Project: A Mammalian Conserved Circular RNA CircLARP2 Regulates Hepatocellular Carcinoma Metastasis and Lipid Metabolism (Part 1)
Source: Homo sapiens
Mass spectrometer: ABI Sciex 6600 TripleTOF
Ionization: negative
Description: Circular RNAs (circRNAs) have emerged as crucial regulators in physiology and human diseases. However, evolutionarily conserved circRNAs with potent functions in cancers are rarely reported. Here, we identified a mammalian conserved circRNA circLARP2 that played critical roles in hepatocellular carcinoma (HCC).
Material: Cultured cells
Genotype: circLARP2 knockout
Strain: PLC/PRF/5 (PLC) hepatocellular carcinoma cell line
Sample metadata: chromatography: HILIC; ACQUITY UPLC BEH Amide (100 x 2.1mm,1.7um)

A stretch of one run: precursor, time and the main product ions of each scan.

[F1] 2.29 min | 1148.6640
++++ (above 50% of base peak):
844.5923 / 918.5502 / 1148.6501
+++ (15-50%):
192.0411 / 281.2551 / 289.0997 / 333.0877 / 774.4965 / 774.5396 / 789.5302 / 790.5373 / 800.5524 / 844.5188 / 844.5352 / 845.5400 / 918.6055 / 918.6439 / 919.5725

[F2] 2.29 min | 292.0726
++++ (above 50% of base peak):
124.0495

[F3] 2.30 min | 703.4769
++++ (above 50% of base peak):
281.2430
+++ (15-50%):
224.0770 / 253.2178 / 254.2205 / 255.2229 / 267.2384 / 282.2478 / 375.2055 / 375.2245 / 393.2281 / 506.3045 / 506.3362 / 701.2457

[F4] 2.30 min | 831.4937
++++ (above 50% of base peak):
802.5644 / 831.4853
+++ (15-50%):
327.2406 / 728.5388 / 746.4964 / 757.5476
++ (4-15%):
61.9895 / 281.2524 / 283.2378 / 303.2350 / 749.5363 / 750.5483 / 756.5424 / 803.5798

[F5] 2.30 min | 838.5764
++++ (above 50% of base peak):
764.5405 / 802.5803 / 831.5015
+++ (15-50%):
728.5350 / 728.5844 / 746.5118 / 757.5205 / 757.5824 / 764.5095 / 764.5677 / 788.5464 / 802.5167 / 802.5405 / 831.5947 / 832.4823
++ (4-15%):
303.2227 / 327.2177 / 749.5439

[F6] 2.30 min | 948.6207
++++ (above 50% of base peak):
141.0162 / 874.5939 / 874.6354 / 934.6270 / 948.6316
+++ (15-50%):
115.0315 / 116.9245 / 116.9716 / 129.0554 / 141.0229 / 156.9893 / 746.5002 / 754.5417 / 831.4853 / 838.5503 / 934.5196 / 934.5626 / 934.6614

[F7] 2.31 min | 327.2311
++++ (above 50% of base peak):
59.0104 / 124.0495
+++ (15-50%):
59.0169 / 61.9884 / 85.0283

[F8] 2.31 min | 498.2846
++++ (above 50% of base peak):
498.2868
++ (4-15%):
301.2221
+ (below 4%):
192.0447 / 287.1317

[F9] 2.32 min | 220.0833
++++ (above 50% of base peak):
61.9874

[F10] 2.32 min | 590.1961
++++ (above 50% of base peak):
192.0488 / 281.2455
+++ (15-50%):
506.3048 / 506.3333
++ (4-15%):
74.0061 / 289.0948 / 560.2527

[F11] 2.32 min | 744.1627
++++ (above 50% of base peak):
281.2479
+++ (15-50%):
255.2321
++ (4-15%):
282.2456 / 327.2281 / 480.3040

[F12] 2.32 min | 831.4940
++++ (above 50% of base peak):
831.4939
+++ (15-50%):
744.5594 / 757.5558 / 805.5412 / 805.5731
++ (4-15%):
61.9885 / 281.2479 / 327.2332 / 328.2354 / 731.5538 / 749.5328 / 756.5699 / 771.5621 / 773.5227 / 805.4535 / 805.4894 / 805.6370 / 806.4787

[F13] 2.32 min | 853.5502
++++ (above 50% of base peak):
778.5801 / 779.5605
+++ (15-50%):
61.9885
++ (4-15%):
303.2155 / 303.2327 / 329.2418 / 492.3547 / 746.5084 / 757.5442 / 757.6099 / 772.5265 / 776.5504 / 777.1183 / 777.5375 / 780.5848 / 793.5423 / 831.4736 / 831.5060

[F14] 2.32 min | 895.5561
++++ (above 50% of base peak):
794.5638
+++ (15-50%):
821.5684
++ (4-15%):
61.9907 / 303.2229 / 304.2269 / 305.2449 / 778.5644 / 778.5879 / 779.5410 / 793.5463 / 795.5742 / 818.5465 / 818.5706 / 822.5958 / 853.5544 / 868.5917 / 868.6166 / 895.5624

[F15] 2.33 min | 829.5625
++++ (above 50% of base peak):
754.5731 / 755.5692
+++ (15-50%):
746.5161 / 752.5712
++ (4-15%):
61.9874 / 281.2455 / 282.2503 / 490.3302 / 746.4854 / 747.5184 / 754.4882 / 756.5428 / 756.5854 / 777.5258 / 777.5728 / 778.5565 / 779.5566 / 829.5623

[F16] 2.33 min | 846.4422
++++ (above 50% of base peak):
772.5773
+++ (15-50%):
771.5543 / 846.4345
++ (4-15%):
87.0118 / 281.2455 / 282.2479 / 725.5083 / 762.4948 / 828.4255

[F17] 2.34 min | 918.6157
++++ (above 50% of base peak):
792.5491
+++ (15-50%):
772.5616 / 844.5878
++ (4-15%):
303.2400 / 791.5407 / 793.5502 / 816.5417 / 844.5551 / 846.4427 / 866.5348 / 866.5513 / 866.5927 / 866.6175 / 867.5609

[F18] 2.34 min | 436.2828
++++ (above 50% of base peak):
135.0340 / 196.0356 / 239.2336
+++ (15-50%):
78.9602 / 140.0052 / 140.0185 / 281.2500 / 375.2354

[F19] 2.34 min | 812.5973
++++ (above 50% of base peak):
790.5402
+++ (15-50%):
327.2278 / 716.5242
++ (4-15%):
283.2472 / 738.4902 / 774.5424 / 791.5242

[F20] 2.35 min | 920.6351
++++ (above 50% of base peak):
790.5204 / 790.5679 / 798.5925 / 846.5933
+++ (15-50%):
872.5836 / 872.6251 / 920.6326
++ (4-15%):
141.0129 / 281.2430 / 770.5432 / 782.5562 / 791.5203 / 799.6014 / 847.5912 / 847.6321 / 864.5498 / 872.4466 / 872.5587

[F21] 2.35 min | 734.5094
++++ (above 50% of base peak):
726.5413 / 734.5129
+++ (15-50%):
281.2500 / 301.2123
++ (4-15%):
253.2155 / 279.2318 / 301.2293 / 303.2398 / 307.2684 / 315.2382 / 327.2355 / 328.2352 / 329.2390 / 436.2899 / 444.2918 / 448.2575 / 450.3007 / 727.5264

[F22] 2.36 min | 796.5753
++++ (above 50% of base peak):
796.5805
+++ (15-50%):
744.5511 / 766.5426
++ (4-15%):
279.2271 / 281.2477 / 303.2325 / 305.2446 / 307.2684 / 745.5560 / 746.5462 / 782.5798 / 782.6034
+ (below 4%):
253.2267 / 255.2386 / 283.2637 / 714.4983 / 745.5253 / 767.5233

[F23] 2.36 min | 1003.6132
++++ (above 50% of base peak):
746.5116 / 796.5845
+++ (15-50%):
744.5511
++ (4-15%):
281.2406 / 281.2571 / 745.5521 / 747.4756 / 747.5101 / 747.5409 / 782.5759 / 797.5683

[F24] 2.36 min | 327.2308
++++ (above 50% of base peak):
59.0148 / 223.9971 / 225.8389
+++ (15-50%):
91.0554 / 223.0665 / 224.8033 / 227.8176

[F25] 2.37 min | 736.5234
++++ (above 50% of base peak):
303.2278 / 728.5505 / 736.5179
+++ (15-50%):
281.2455
++ (4-15%):
253.2202 / 282.2526 / 291.2321 / 301.2271 / 304.2367 / 450.3099 / 464.3030 / 662.4309 / 729.5446
+ (below 4%):
255.2253 / 267.2270 / 436.2814 / 662.4924

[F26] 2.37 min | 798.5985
++++ (above 50% of base peak):
798.5890
+++ (15-50%):
281.2502 / 736.5141 / 784.5784
++ (4-15%):
253.2224 / 295.2577 / 303.2375 / 307.2513 / 309.2768 / 335.2966 / 534.3510 / 724.5093 / 724.5358 / 728.5543 / 736.5446 / 746.5543 / 785.5548 / 785.5864

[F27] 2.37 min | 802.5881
++++ (above 50% of base peak):
728.5468
+++ (15-50%):
281.2502
++ (4-15%):
327.2331 / 357.2843 / 729.5294 / 729.5598 / 742.5286 / 798.5771

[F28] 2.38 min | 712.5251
++++ (above 50% of base peak):
700.5131
+++ (15-50%):
253.2202 / 281.2455 / 712.5170
++ (4-15%):
254.2184 / 255.2231 / 701.4990 / 701.5251

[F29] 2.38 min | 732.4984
++++ (above 50% of base peak):
726.5380
+++ (15-50%):
281.2455 / 327.2281 / 732.5002
++ (4-15%):
269.2476 / 279.2343 / 451.2497 / 715.4944 / 727.5269

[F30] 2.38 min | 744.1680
++++ (above 50% of base peak):
281.2455
+++ (15-50%):
255.2365
++ (4-15%):
480.2978 / 732.4889
